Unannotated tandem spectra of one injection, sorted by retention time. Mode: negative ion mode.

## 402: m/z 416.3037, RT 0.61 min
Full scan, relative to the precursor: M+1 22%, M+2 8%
59.0126, 100%
414.2646, 75%
60.0165, 13%
61.9900, 13%
79.9561, 11%
106.9786, 8%
124.0086, 8%

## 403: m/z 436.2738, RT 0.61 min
59.0126, 100%
416.2807, 84%
351.2164, 9%
60.0165, 8%
61.9900, 7%
79.9574, 7%
362.2364, 6%
41.9988, 4%
80.9646, 4%
106.9815, 4%

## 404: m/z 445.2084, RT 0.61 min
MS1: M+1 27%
59.0137, 100%
436.2468, 4%
94.9805, 1%

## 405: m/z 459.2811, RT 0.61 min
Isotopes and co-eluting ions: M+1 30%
59.0126, 100%
73.0296, 19%
325.1938, 14%
61.9889, 5%
293.1750, 4%
44.9985, 3%
89.0221, 3%
119.9778, 3%
415.3035, 3%
45.9938, 2%

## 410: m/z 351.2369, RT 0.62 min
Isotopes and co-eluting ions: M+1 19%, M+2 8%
94.9818, 100%
297.2820, 82%
79.9586, 42%
333.2072, 40%
59.0115, 17%
175.0222, 13%
61.9866, 10%
80.9607, 10%
96.9587, 10%
119.9746, 10%

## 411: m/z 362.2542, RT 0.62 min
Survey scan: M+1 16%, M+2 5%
106.9799, 100%
79.9561, 92%
124.0069, 86%

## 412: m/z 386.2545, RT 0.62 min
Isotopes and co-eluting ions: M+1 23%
362.2333, 100%
79.9586, 4%
124.0054, 3%
106.9828, 3%

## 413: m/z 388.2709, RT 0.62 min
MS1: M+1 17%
79.9573, 100%
386.2353, 100%
106.9770, 44%

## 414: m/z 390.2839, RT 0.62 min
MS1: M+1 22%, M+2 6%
388.2513, 100%
59.0126, 5%
79.9573, 2%
106.9799, 2%
80.9658, 1%

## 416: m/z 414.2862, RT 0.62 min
408.2169, 100%
61.9877, 8%
59.0147, 4%
80.9670, 3%
124.0007, 3%
85.0277, 2%
45.9957, 1%
79.9586, 1%
106.9843, 1%
119.9761, 1%

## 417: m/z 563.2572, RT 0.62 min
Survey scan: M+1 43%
545.2127, 100%
519.2395, 94%
402.1803, 76%
548.1995, 48%
414.2728, 29%
501.2164, 21%
386.1800, 19%
475.2473, 14%
492.2182, 12%
425.1958, 11%

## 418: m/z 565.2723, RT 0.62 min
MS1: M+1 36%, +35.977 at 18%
521.2524, 100%
360.2035, 30%
547.2293, 22%
162.0532, 14%
161.0476, 9%
398.1827, 6%
404.1922, 6%
269.1290, 5%
493.2195, 5%
399.1844, 4%

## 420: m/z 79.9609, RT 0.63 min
79.9573, 100%
63.9638, 10%

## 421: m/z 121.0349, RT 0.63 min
79.9561, 100%
92.0263, 41%
80.9544, 32%
93.0333, 8%
59.0158, 5%
41.0029, 3%
95.0119, 2%
108.0203, 2%
65.0405, 2%
91.0206, 2%

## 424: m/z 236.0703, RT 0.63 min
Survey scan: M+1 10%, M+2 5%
124.0054, 100%
79.9561, 46%
80.9645, 26%
106.9814, 8%
41.9988, 8%
128.0725, 5%
121.9902, 4%
164.0198, 3%
104.0525, 2%
192.0123, 2%

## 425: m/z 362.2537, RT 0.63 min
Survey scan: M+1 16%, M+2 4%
79.9573, 100%
106.9799, 81%
124.0069, 56%

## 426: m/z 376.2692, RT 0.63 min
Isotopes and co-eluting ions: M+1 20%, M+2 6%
362.2333, 100%
106.9799, 1%
124.0054, 1%
79.9573, 1%
119.9746, 1%

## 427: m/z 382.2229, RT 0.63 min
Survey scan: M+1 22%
79.9561, 100%
106.9799, 58%
376.2504, 50%
124.0069, 32%
286.1075, 22%
234.0735, 20%
80.9620, 17%
274.1085, 13%

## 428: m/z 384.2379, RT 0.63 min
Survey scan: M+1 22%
382.2025, 100%
79.9573, 52%
106.9814, 33%
124.0085, 27%
80.9645, 21%

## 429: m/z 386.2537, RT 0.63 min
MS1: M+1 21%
384.2162, 100%
79.9573, 15%
124.0069, 6%
80.9658, 4%
106.9785, 4%

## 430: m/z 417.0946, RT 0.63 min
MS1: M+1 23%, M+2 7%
386.2353, 100%
190.0486, 68%
121.0298, 45%
307.1047, 43%
116.0498, 24%
289.0937, 24%
202.0460, 24%
337.1151, 22%
220.0629, 18%
319.1097, 17%

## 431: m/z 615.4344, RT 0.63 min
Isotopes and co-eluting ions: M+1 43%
557.3582, 100%
361.2471, 42%
419.2877, 35%
597.4040, 35%
539.3517, 32%
401.2846, 31%
195.0994, 30%
83.0516, 21%
579.3754, 21%
417.0691, 18%

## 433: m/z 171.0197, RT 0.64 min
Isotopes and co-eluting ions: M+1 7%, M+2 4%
79.9586, 100%
107.0513, 40%
106.0446, 2%
80.9646, 1%
59.0105, 1%
77.0390, 1%
105.0368, 1%

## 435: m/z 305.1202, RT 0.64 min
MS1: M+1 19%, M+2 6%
96.9587, 100%
79.9549, 7%
59.0159, 6%
80.9671, 4%
124.0070, 3%
225.0674, 2%
278.1017, 2%
57.0324, 2%
119.9747, 2%
121.9732, 2%

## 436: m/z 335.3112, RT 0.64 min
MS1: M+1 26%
79.9561, 100%

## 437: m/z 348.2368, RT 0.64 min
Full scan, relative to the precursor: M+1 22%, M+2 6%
335.2911, 100%
79.9574, 8%
106.9786, 6%
124.0086, 4%
80.9658, 3%

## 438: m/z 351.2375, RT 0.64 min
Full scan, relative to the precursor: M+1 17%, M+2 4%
94.9805, 100%
348.2178, 42%
79.9574, 28%
333.2100, 17%
80.9658, 5%

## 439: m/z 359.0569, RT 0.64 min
351.2163, 100%
165.0185, 46%
193.0127, 42%
79.9561, 8%
59.0148, 7%
137.0266, 7%
243.0288, 6%
80.9646, 5%
61.9877, 4%
94.9777, 4%

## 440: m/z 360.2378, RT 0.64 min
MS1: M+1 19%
79.9574, 100%
106.9800, 75%
80.9658, 40%
165.0167, 29%
124.0086, 25%
294.2515, 25%

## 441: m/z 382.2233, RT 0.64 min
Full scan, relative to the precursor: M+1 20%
360.2198, 100%
79.9561, 22%
106.9829, 10%
124.0055, 9%
336.3006, 6%
335.2885, 4%
234.0823, 3%
45.9929, 3%
80.9658, 3%
125.0640, 3%

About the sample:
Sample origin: Haliotis discus hannai
Instrument: ABI Sciex 5600 TripleTOF
Treatment: 31 °C acute heat for 3 hours
Acclimation: 30 °C for 62 days
Method: negative ion mode, HILIC
Material: hepatopancreas
Sample: heat exposure: group H exposure to 31°C for 3hours; chromatography: HILIC; Acquity UPLC BEH Amide (100 x 2.1mm, 1.7µm)
Project: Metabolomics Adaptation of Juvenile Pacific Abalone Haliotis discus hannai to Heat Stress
